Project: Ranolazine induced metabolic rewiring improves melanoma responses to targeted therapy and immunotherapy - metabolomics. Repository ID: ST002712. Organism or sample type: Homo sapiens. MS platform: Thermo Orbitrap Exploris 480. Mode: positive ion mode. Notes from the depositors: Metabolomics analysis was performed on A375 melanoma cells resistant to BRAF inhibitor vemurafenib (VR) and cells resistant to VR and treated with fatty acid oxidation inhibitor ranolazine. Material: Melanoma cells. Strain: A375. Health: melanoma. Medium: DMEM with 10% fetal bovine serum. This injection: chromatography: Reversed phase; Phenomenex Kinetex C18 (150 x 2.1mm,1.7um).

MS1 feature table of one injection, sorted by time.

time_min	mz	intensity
2.29	502.293	2.4e5
2.29	112.520	8.7e4
2.29	192.124	7.6e4
2.29	186.185	6.2e4
2.29	415.743	4.5e4
2.30	163.991	2.3e5
2.30	354.285	5.7e4
2.30	71.060	5.6e4
2.30	389.727	5.1e4
2.30	144.138	4.3e4
2.30	117.028	3.8e4
2.31	602.448	4.1e4
2.31	447.180	8.0e5
2.31	526.223	7.4e5
2.31	490.223	3.6e5
2.31	469.162	2.0e5
2.31	341.138	1.3e5
2.31	492.238	9.4e4
2.31	485.136	8.0e4
2.31	558.421	6.0e4
2.31	108.068	5.7e4
2.31	139.098	4.7e4
2.31	178.068	4.1e4
2.31	200.000	3.9e4
2.32	615.455	1.0e5
2.32	514.395	6.9e4
2.32	138.995	5.6e4
2.32	136.087	1.5e5
2.32	280.263	1.5e5
2.32	470.369	8.9e4
2.33	554.288	1.9e5
2.33	271.227	9.1e4
2.33	426.343	8.9e4
2.33	141.983	8.8e4
2.33	298.347	5.7e4
2.33	399.740	5.1e4
2.33	226.217	4.4e4
2.33	234.097	4.2e4
2.33	100.059	4.2e4
2.33	209.154	2.9e5
